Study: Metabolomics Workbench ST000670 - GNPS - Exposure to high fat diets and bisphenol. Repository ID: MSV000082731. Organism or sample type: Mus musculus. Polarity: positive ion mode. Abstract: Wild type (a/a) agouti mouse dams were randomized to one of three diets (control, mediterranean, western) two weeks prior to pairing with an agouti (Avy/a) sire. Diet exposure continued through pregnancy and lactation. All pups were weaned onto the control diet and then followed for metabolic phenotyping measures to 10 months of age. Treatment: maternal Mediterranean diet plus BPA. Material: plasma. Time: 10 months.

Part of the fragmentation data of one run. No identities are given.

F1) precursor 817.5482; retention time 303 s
* 163.1108=6
* 179.1061=12
* 219.1735=32
* 308.1245=2
* 364.1866=5
* 470.2291=11
* 526.2921=9
* 576.2726=5
* 582.3529=6
* 632.3340=13
* 688.3958=33
* 744.4575=15
* 800.5219=16
* 817.5475=100

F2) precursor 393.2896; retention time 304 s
* 149.0229=100
* 150.0251=13
* 151.0272=8
* 167.0329=10
* 279.1598=7
* 391.2829=22
* 393.2934=6

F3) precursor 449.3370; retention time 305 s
* 59.0623=100
* 165.0913=5
* 289.2874=5
* 307.3002=9
* 391.2864=7
* 393.2838=4
* 417.3704=9
* 445.3653=54
* 449.3353=53

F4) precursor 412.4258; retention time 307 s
* 56.8904=4
* 59.0519=10
* 59.0616=24
* 59.0665=21
* 149.0223=77
* 171.0361=5
* 173.0470=8
* 173.0551=15
* 177.0386=26
* 191.0769=27
* 195.0162=53
* 195.0489=11
* 195.0594=18
* 209.0794=14
* 219.0602=100
* 237.0625=21
* 261.1016=9
* 279.0915=88
* 279.1181=16
* 395.2651=8
* 395.3815=12

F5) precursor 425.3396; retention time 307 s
* 88.1142=5
* 149.0143=4
* 149.0221=6
* 177.0402=3
* 195.0173=9
* 195.0498=3
* 219.0555=18
* 237.0657=3
* 279.0992=20
* 279.1513=13
* 394.2387=4
* 395.2607=7
* 412.2888=5
* 412.3834=5
* 425.3369=100

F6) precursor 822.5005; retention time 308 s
* 184.0728=23
* 604.3331=3
* 675.4190=6
* 675.5428=65
* 822.5029=100

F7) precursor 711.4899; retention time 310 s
* 59.0621=6
* 385.2951=16
* 501.3564=8
* 514.4672=6
* 515.4612=9
* 519.3555=6
* 519.3745=10
* 639.4572=11
* 653.4410=16
* 670.4703=5
* 670.5332=4
* 698.1735=7
* 698.5251=100
* 711.4942=68

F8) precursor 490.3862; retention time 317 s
* 100.1103=16
* 149.0227=11
* 194.1932=6
* 209.0777=9
* 279.1556=5
* 336.1855=5
* 355.2354=6
* 391.2802=36
* 391.3023=8
* 433.3358=4
* 478.3640=6
* 478.3888=100

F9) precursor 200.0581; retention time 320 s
* 56.9667=15
* 71.9509=6
* 98.9766=95
* 98.9921=26
* 102.0906=13
* 116.9873=62
* 134.9961=61
* 140.0013=69
* 149.0244=100
* 158.0102=11
* 158.0163=68
* 177.0457=23
* 191.0708=12
* 195.0457=42

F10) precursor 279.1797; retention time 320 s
* 88.1146=20
* 98.9750=56
* 116.9845=25
* 121.0260=18
* 129.0696=5
* 134.9950=30
* 149.0226=100
* 149.0444=7
* 158.9964=12
* 159.0341=10
* 173.0491=15
* 176.0255=9
* 177.0063=33
* 177.0433=61
* 195.0166=68
* 195.0553=31
* 196.1056=10
* 200.2406=8
* 201.0465=34
* 219.0577=78
* 219.0859=43
* 237.0261=13
* 237.0655=9
* 237.1068=39

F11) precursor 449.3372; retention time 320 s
* 59.0617=98
* 149.0220=38
* 167.0314=9
* 279.0939=10
* 279.1577=13
* 301.1360=6
* 391.2840=48
* 413.2646=100
* 436.3422=50
* 449.3394=37

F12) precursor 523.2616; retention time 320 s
* 107.0493=6
* 117.0696=3
* 131.0486=3
* 131.0867=9
* 133.0660=3
* 144.0567=4
* 145.0639=4
* 149.0221=3
* 159.0189=10
* 159.0799=58
* 215.0832=6
* 253.1220=5
* 279.0956=4
* 279.1544=2
* 391.2836=15
* 413.2690=30
* 436.3431=16
* 449.3399=15
* 449.3600=3
* 523.2600=100

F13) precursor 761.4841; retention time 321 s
* 184.0728=25
* 219.1750=11
* 540.4753=15
* 632.3373=8
* 664.4675=24
* 688.4027=5
* 723.5388=66
* 758.5677=100
* 761.4825=11

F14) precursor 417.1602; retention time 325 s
* 331.3362=10
* 340.3567=21
* 349.3462=16
* 362.3357=7
* 366.3731=100
* 417.1615=25

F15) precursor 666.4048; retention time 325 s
* 415.1768=4
* 621.3475=100
* 643.3275=48

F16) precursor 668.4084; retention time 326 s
* 415.1795=5
* 595.3185=7
* 621.3474=100
* 623.3472=5
* 643.3313=26
* 651.3824=18
* 666.3647=8
* 666.4034=7

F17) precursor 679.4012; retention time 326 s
* 59.0622=11
* 159.0803=3
* 340.3572=17
* 595.3193=12
* 621.3447=82
* 622.3468=5
* 643.3273=26
* 649.3553=4
* 651.3816=28
* 666.3719=12
* 666.4078=7
* 668.4083=11
* 679.3976=100

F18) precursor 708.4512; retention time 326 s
* 88.1128=6
* 621.3524=5
* 653.4409=36
* 679.3994=5
* 698.4969=100
* 708.4498=25

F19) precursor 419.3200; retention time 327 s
* 149.0239=12
* 293.1783=6
* 352.3503=23
* 388.3521=100
* 388.3850=4
* 411.4281=26

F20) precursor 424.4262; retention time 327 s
* 59.0623=100
* 149.0211=16
* 388.3537=82
* 388.3818=6
* 407.3549=6
* 411.4266=10
* 411.4406=11
* 419.3172=6
* 419.3441=19
* 424.4215=26

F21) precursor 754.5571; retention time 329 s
* 184.0720=44
* 675.4182=5
* 701.5579=100

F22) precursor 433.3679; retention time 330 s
* 149.0260=4
* 165.0895=7
* 167.0974=7
* 301.1405=13
* 391.2910=4
* 413.2673=100
* 431.2356=4
* 431.2583=4
* 431.3770=43
* 433.3669=16

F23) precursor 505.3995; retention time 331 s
* 59.0619=65
* 149.0264=9
* 289.1857=10
* 307.1075=14
* 307.1889=6
* 363.1732=17
* 413.2629=13
* 413.2858=11
* 419.2326=21
* 429.3724=100
* 431.3477=13
* 447.3424=40
* 478.3902=23
* 492.1683=5
* 492.4047=77
* 492.4416=62
* 505.3962=34

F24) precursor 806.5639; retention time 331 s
* 184.0723=48
* 650.4350=3
* 689.5578=20
* 693.4667=4
* 704.5093=6
* 758.5681=65
* 786.5998=73
* 806.5607=100

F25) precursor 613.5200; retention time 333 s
* 67.0564=1
* 71.0887=1
* 147.0804=1
* 203.1750=2
* 223.0625=3
* 224.0622=1
* 225.0410=2
* 253.2491=1
* 264.2698=3
* 285.0049=3
* 297.0827=2
* 298.0800=4
* 299.0592=9
* 300.0614=5
* 327.2881=11
* 355.0625=4
* 355.0806=1
* 356.0684=7
* 372.0999=2
* 373.0723=1
* 374.0744=2
* 381.3002=2
* 383.3374=1
* 464.4486=2
* 476.0086=1
* 483.3530=1
* 500.3979=1
* 500.4265=11
* 502.8594=1
* 504.3813=2
* 504.4391=18
* 534.4003=2
* 534.4517=12
* 596.1306=3
* 611.2462=1
* 613.5180=100

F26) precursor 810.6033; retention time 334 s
* 184.0722=22
* 780.5503=100
* 810.5980=42

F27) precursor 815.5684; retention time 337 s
* 184.0720=31
* 219.1739=22
* 233.1895=7
* 711.5412=9
* 721.5803=20
* 727.5151=13
* 727.5728=100
* 815.5659=40

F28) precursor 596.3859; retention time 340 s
* 327.0763=14
* 383.1415=25
* 439.2034=66
* 495.2657=42
* 551.3285=100
* 568.3540=7
* 596.3852=23

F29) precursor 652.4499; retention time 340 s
* 102.1279=10
* 223.0510=5
* 279.1150=6
* 383.1386=5
* 439.1985=29
* 495.2618=11
* 509.1838=27
* 551.3268=38
* 565.2389=11
* 565.2689=4
* 568.3464=6
* 596.3928=19
* 609.3763=18
* 621.3091=83
* 638.3423=12
* 638.4294=100
* 652.4503=31

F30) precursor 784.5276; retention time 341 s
* 184.0727=35
* 219.1739=41
* 554.5146=5
* 572.5258=6
* 730.5392=21
* 734.5812=6
* 754.5377=100
* 784.5301=9
